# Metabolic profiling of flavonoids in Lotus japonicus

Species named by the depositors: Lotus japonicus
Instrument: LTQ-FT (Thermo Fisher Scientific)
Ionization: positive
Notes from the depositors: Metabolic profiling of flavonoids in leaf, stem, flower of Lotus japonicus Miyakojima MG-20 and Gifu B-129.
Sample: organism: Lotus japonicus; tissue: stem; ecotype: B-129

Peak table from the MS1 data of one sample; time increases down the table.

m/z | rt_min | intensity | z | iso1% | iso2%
1384.2571 | 41.03 | 1.1e4 | - | - | -
1364.2798 | 41.03 | 9.1e3 | 2 | 121 | -
463.1234 | 41.05 | 1.2e4 | - | - | -
471.0820 | 41.05 | 1.1e4 | 1 | 31 | -
805.0690 | 41.05 | 1.1e4 | - | - | -
917.6857 | 41.05 | 1.1e4 | - | - | -
964.1195 | 41.05 | 1.1e4 | - | - | -
450.0995 | 41.05 | 9.8e3 | - | - | -
493.1240 | 41.05 | 8.2e3 | - | - | -
303.0467 | 41.06 | 3.0e4 | 1 | 16 | 16
1140.2308 | 41.06 | 1.4e4 | 2 | 118 | -
1399.2243 | 41.06 | 1.2e4 | - | - | -
775.1078 | 41.06 | 9.6e3 | 1 | 35 | -
271.1877 | 41.10 | 3.3e4 | - | - | -
963.2154 | 41.10 | 2.4e4 | 1 | 65 | 18
235.1803 | 41.10 | 2.2e4 | - | - | -
665.2813 | 41.11 | 2.8e4 | 1 | 36 | 28
689.2788 | 41.13 | 1.1e4 | 1 | 39 | -
311.9946 | 41.15 | 8.6e3 | - | - | -
409.2157 | 41.18 | 1.6e4 | 2 | 50 | -
1122.4999 | 41.18 | 8.4e3 | - | - | -
308.0005 | 41.19 | 2.1e4 | 1 | 18 | 103
224.5550 | 41.21 | 1.2e4 | - | - | -
235.1803 | 41.23 | 2.6e4 | - | - | -
448.2176 | 41.23 | 1.5e4 | - | - | -
453.1728 | 41.23 | 9.0e3 | - | - | -
647.1579 | 41.24 | 2.2e4 | 1 | 26 | -
625.1760 | 41.26 | 2.3e4 | 1 | 25 | -
249.2058 | 41.31 | 1.6e4 | 1 | 19 | -
1108.4834 | 41.31 | 8.8e3 | 1 | 74 | -
536.2334 | 41.33 | 2.2e4 | 1 | 28 | -
494.3321 | 41.33 | 1.9e4 | 1 | 28 | -
317.0649 | 41.34 | 2.0e4 | - | - | -
541.1889 | 41.34 | 1.6e4 | 1 | 28 | -
1121.5720 | 41.34 | 1.3e4 | 1 | 74 | 25
519.2069 | 41.36 | 1.7e4 | 1 | 31 | -
249.2058 | 41.38 | 1.9e4 | - | - | -
1403.5342 | 41.38 | 1.2e4 | 1 | 79 | 42
617.1471 | 41.38 | 1.2e4 | - | - | -
595.1654 | 41.38 | 1.1e4 | - | - | -
1389.5186 | 41.41 | 3.3e4 | 1 | 71 | 27
224.5539 | 41.41 | 1.8e4 | 2 | 18 | -
511.2510 | 41.41 | 8.1e3 | - | - | -
665.2047 | 41.42 | 2.7e4 | - | - | -
224.5527 | 41.42 | 1.2e4 | 2 | 26 | -
1411.4992 | 41.42 | 9.5e3 | 1 | 69 | -
317.0654 | 41.44 | 2.2e4 | 1 | 24 | -
868.2862 | 41.44 | 9.5e3 | 1 | 32 | -
1375.5033 | 41.46 | 2.8e4 | 1 | 72 | 29
660.2494 | 41.46 | 2.8e4 | 1 | 38 | -
489.1965 | 41.46 | 1.4e4 | 1 | 24 | -
658.2313 | 41.47 | 9.8e3 | 1 | 46 | 38
980.4261 | 41.51 | 2.0e4 | 1 | 45 | -
681.2537 | 41.52 | 8.3e3 | - | - | -
665.2814 | 41.54 | 9.1e3 | 1 | 39 | 60
235.1803 | 41.56 | 2.5e4 | 1 | 17 | -
308.0005 | 41.56 | 2.4e4 | - | - | -
459.2223 | 41.56 | 1.3e4 | 1 | 22 | -
689.2789 | 41.57 | 1.2e4 | 1 | 28 | -
343.1749 | 41.57 | 9.1e3 | - | - | -
465.1026 | 41.61 | 1.1e4 | - | - | -
249.2058 | 41.64 | 1.6e4 | - | - | -
971.3162 | 41.64 | 9.5e3 | 1 | 55 | -
235.1802 | 41.66 | 2.3e4 | - | - | -
309.9975 | 41.66 | 2.0e4 | - | - | -
963.3903 | 41.66 | 1.4e4 | 1 | 41 | -
565.1184 | 41.66 | 8.6e3 | - | - | -
635.1967 | 41.67 | 9.2e3 | - | - | -
478.2281 | 41.69 | 2.4e4 | 1 | 28 | -
723.3403 | 41.69 | 1.8e4 | 1 | 29 | -
701.3588 | 41.69 | 1.3e4 | 1 | 39 | -
304.6405 | 41.69 | 9.9e3 | - | - | -
617.1474 | 41.71 | 2.2e4 | 1 | 32 | -
718.3851 | 41.71 | 1.6e4 | - | - | -
539.3060 | 41.71 | 1.6e4 | - | - | -
249.2058 | 41.72 | 1.7e4 | - | - | -
271.1878 | 41.76 | 3.2e4 | 1 | 16 | -
235.1802 | 41.76 | 2.4e4 | - | - | -
441.1390 | 41.76 | 9.1e3 | - | - | -
705.2360 | 41.77 | 2.5e4 | 1 | 32 | -
904.3155 | 41.77 | 8.5e3 | 1 | 39 | -
815.2750 | 41.79 | 8.9e3 | 1 | 36 | -
1269.6089 | 41.80 | 1.8e4 | 1 | 79 | 32
803.3536 | 41.82 | 9.2e3 | 1 | 41 | -
938.3689 | 41.84 | 1.0e4 | 1 | 61 | -
453.3057 | 41.86 | 1.5e4 | 1 | 15 | -
475.2875 | 41.86 | 1.3e4 | - | - | -
378.0350 | 41.90 | 3.7e4 | - | - | -
308.0004 | 41.90 | 2.0e4 | 1 | 20 | 105
698.2652 | 41.90 | 1.3e4 | 1 | 29 | -
701.3585 | 41.96 | 2.7e4 | 1 | 34 | -
723.3403 | 41.96 | 1.5e4 | 1 | 41 | -
539.3059 | 41.96 | 1.1e4 | 1 | 35 | -
249.2058 | 41.97 | 1.8e4 | - | - | -
449.1077 | 42.00 | 1.6e4 | 1 | 33 | -
899.3579 | 42.02 | 1.8e4 | 1 | 42 | -
1014.4673 | 42.02 | 1.3e4 | 1 | 62 | -
309.9975 | 42.04 | 2.3e4 | - | - | -
405.2077 | 42.04 | 9.1e3 | - | - | -
308.0004 | 42.06 | 2.2e4 | - | - | -
271.1877 | 42.07 | 3.2e4 | - | - | -
249.2058 | 42.07 | 1.8e4 | 1 | 18 | -
922.3540 | 42.09 | 8.6e3 | 1 | 37 | -
768.3279 | 42.10 | 1.8e4 | 1 | 34 | -
773.2837 | 42.10 | 9.0e3 | - | - | -
540.9466 | 42.14 | 1.4e4 | - | - | -
703.2779 | 42.16 | 2.7e4 | 1 | 31 | -
304.6411 | 42.16 | 1.0e4 | 2 | 42 | -
698.3225 | 42.18 | 2.9e4 | 1 | 32 | -
235.1803 | 42.22 | 2.3e4 | - | - | -
459.2224 | 42.22 | 1.8e4 | 1 | 26 | -
913.3737 | 42.22 | 1.2e4 | 1 | 48 | -
494.2594 | 42.22 | 9.3e3 | 1 | 40 | -
308.0004 | 42.24 | 2.0e4 | - | - | -
235.1803 | 42.27 | 2.6e4 | - | - | -
513.2328 | 42.27 | 1.7e4 | 1 | 23 | -
959.5197 | 42.29 | 2.2e4 | 1 | 49 | 14
688.2417 | 42.29 | 1.5e4 | - | - | -
1143.5536 | 42.29 | 1.2e4 | - | - | -
209.5499 | 42.32 | 9.2e3 | - | - | -
287.0545 | 42.36 | 3.2e4 | 1 | 17 | -
249.2058 | 42.36 | 1.7e4 | - | - | -
271.1878 | 42.37 | 3.4e4 | 1 | 17 | -
309.9975 | 42.37 | 2.4e4 | - | - | -
678.2962 | 42.37 | 1.0e4 | - | - | -
874.3053 | 42.39 | 1.2e4 | 1 | 55 | -
899.0995 | 42.39 | 1.1e4 | 1 | 35 | 60
429.5850 | 42.39 | 1.1e4 | 2 | 55 | -
441.0724 | 42.39 | 1.0e4 | - | - | -
209.5485 | 42.40 | 3.0e4 | 2 | 14 | -
209.5471 | 42.40 | 1.4e4 | 2 | 29 | -
438.0706 | 42.40 | 1.4e4 | - | - | -
1027.3696 | 42.40 | 1.1e4 | 1 | 56 | 30
775.2988 | 42.40 | 8.7e3 | - | - | -
287.0547 | 42.42 | 2.9e4 | 1 | 19 | -
209.5495 | 42.42 | 2.0e4 | 2 | 21 | -
891.1052 | 42.42 | 1.4e4 | 1 | 49 | -
647.1153 | 42.42 | 1.0e4 | 2 | 73 | -
1207.5718 | 42.42 | 8.1e3 | 1 | 70 | -
770.3434 | 42.44 | 2.4e4 | 1 | 33 | -
1143.5535 | 42.44 | 1.3e4 | 1 | 64 | -
593.2800 | 42.45 | 2.0e4 | 1 | 23 | -
753.3168 | 42.45 | 1.2e4 | - | - | -
271.1877 | 42.52 | 3.4e4 | 1 | 17 | -
249.2058 | 42.52 | 1.6e4 | 1 | 19 | -
308.0004 | 42.55 | 2.3e4 | - | - | -
689.2786 | 42.58 | 1.0e4 | - | - | -
405.2073 | 42.60 | 8.5e3 | - | - | -
271.1877 | 42.62 | 2.9e4 | - | - | -
235.1803 | 42.63 | 2.6e4 | 1 | 18 | -
481.2042 | 42.63 | 2.1e4 | 1 | 23 | -
973.4988 | 42.63 | 1.3e4 | 1 | 57 | -
304.6411 | 42.63 | 8.9e3 | - | - | -
309.9975 | 42.65 | 2.3e4 | - | - | -
459.2152 | 42.65 | 1.2e4 | 1 | 28 | -
249.2059 | 42.67 | 1.9e4 | - | - | -
888.3212 | 42.67 | 1.1e4 | - | - | -
892.3965 | 42.68 | 1.4e4 | 1 | 51 | -
941.5098 | 42.70 | 9.9e3 | 1 | 57 | -
626.8088 | 42.72 | 2.8e4 | 2 | 66 | -
652.2233 | 42.72 | 1.9e4 | 1 | 41 | -
626.7984 | 42.72 | 1.3e4 | 2 | 66 | -
220.6236 | 42.72 | 1.1e4 | 2 | 36 | -
855.9143 | 42.72 | 9.8e3 | 2 | 54 | -
405.2082 | 42.72 | 9.5e3 | - | - | -
1118.7210 | 42.73 | 1.2e4 | 1 | 83 | -
1107.5571 | 42.73 | 9.9e3 | 1 | 86 | -
311.9945 | 42.73 | 8.8e3 | - | - | -
975.5156 | 42.75 | 1.9e4 | 1 | 55 | -
527.1827 | 42.75 | 1.0e4 | - | - | -
457.3677 | 42.75 | 9.0e3 | - | - | -
438.2373 | 42.76 | 1.9e4 | 2 | 49 | -
457.2197 | 42.76 | 1.7e4 | 1 | 22 | -
220.6229 | 42.76 | 1.7e4 | 2 | 16 | -
609.2672 | 42.76 | 1.6e4 | - | - | -
647.3655 | 42.76 | 1.5e4 | 2 | 56 | -
670.2338 | 42.76 | 1.4e4 | - | - | -
383.2428 | 42.76 | 1.3e4 | 1 | 28 | -
859.3375 | 42.76 | 1.3e4 | 1 | 41 | -
855.4130 | 42.76 | 1.1e4 | 1 | 48 | -
439.3570 | 42.76 | 1.1e4 | 1 | 43 | -
646.2850 | 42.76 | 1.1e4 | - | - | -
419.2580 | 42.76 | 1.0e4 | - | - | -
817.9880 | 42.76 | 9.8e3 | - | - | -
854.5464 | 42.76 | 9.7e3 | - | - | -
815.9908 | 42.76 | 9.3e3 | - | - | -
220.6212 | 42.76 | 9.3e3 | 2 | 43 | -
503.2163 | 42.78 | 1.1e4 | 1 | 27 | -
633.3115 | 42.78 | 1.0e4 | 1 | 49 | 25
783.4884 | 42.78 | 9.1e3 | - | - | -
1137.5674 | 42.78 | 8.5e3 | - | - | -
308.0004 | 42.80 | 2.3e4 | - | - | -
405.2078 | 42.85 | 9.7e3 | 2 | 30 | -
886.3609 | 42.86 | 3.6e4 | 1 | 42 | 15
235.1803 | 42.90 | 2.7e4 | 1 | 18 | -
249.2057 | 42.90 | 1.8e4 | - | - | -
1237.6190 | 42.93 | 3.2e4 | 1 | 66 | 23
975.5154 | 43.01 | 1.1e4 | - | - | -
1107.5573 | 43.05 | 1.3e4 | 1 | 67 | 22
994.4415 | 43.05 | 1.1e4 | 1 | 55 | -
